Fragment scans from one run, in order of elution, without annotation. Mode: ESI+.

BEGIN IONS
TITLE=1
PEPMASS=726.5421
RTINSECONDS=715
184.0724 78
279.2635 9
335.2572 25
363.2899 49
364.2574 18
364.2887 10
685.4355 100
686.4363 53
687.4443 12
723.5910 8
END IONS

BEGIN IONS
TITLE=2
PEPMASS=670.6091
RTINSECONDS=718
283.2646 19
284.2656 3
311.2944 23
312.2975 13
313.3040 3
667.6035 8
667.6395 6
668.6194 15
670.6110 100
END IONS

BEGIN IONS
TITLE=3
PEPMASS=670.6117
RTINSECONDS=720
283.2664 14
284.2679 3
299.3053 2
311.2939 29
312.2958 8
313.3004 2
667.6109 13
668.6174 6
670.6102 100
END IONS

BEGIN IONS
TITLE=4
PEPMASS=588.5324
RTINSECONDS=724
585.5314 1
588.5329 100
END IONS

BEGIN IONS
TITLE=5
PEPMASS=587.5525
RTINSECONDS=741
585.5360 6
587.5504 100
END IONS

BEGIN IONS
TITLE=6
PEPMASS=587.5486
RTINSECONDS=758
585.5286 35
587.5479 100
END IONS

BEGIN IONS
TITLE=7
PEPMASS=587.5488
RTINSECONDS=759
585.4589 5
585.5350 26
587.5467 100
END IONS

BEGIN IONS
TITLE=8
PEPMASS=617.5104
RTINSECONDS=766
264.2707 13
539.9997 10
558.0211 11
615.5778 30
617.5158 100
END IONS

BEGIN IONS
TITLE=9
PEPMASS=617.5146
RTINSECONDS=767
264.2650 25
455.9857 8
540.0092 14
615.5845 30
617.5129 100
END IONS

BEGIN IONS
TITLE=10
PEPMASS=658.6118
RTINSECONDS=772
658.6119 100
END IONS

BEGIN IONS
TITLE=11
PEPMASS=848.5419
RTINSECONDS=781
146.9809 26
575.5090 10
597.4863 33
598.4910 10
721.4778 45
722.4796 14
780.5530 100
781.5616 46
782.5573 10
788.5617 9
END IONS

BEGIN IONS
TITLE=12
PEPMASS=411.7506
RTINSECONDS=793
86.0966 14
124.9995 27
140.9835 8
157.0145 7
159.0105 7
163.0145 12
166.0605 7
176.9875 7
184.0731 100
191.0005 7
END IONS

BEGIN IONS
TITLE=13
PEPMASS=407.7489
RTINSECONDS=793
86.0967 30
124.9994 51
163.0148 59
174.9897 25
184.0724 100
185.0099 24
189.0047 33
203.0218 20
334.1692 25
335.1658 35
END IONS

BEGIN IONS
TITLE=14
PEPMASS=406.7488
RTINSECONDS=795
86.0969 30
124.9993 34
163.0154 48
184.0730 55
256.0019 13
333.1491 31
334.1654 21
335.1667 100
336.1687 16
351.1608 18
END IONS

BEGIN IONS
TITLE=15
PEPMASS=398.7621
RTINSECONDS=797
86.0975 11
115.9602 22
124.9987 11
133.9722 17
163.0160 13
184.0735 10
319.1924 33
337.2045 100
338.2082 21
355.2149 10
END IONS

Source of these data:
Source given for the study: food metagenome
Mass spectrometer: maXis
Material: free-range chicken
Method: C18 reverse phase UHPLC, maXis Impact HD, ESI positive, LC-MS/MS
Extract: ethanol-water (19:1)
Data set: GFOP - Food - Italy - Italy plate1
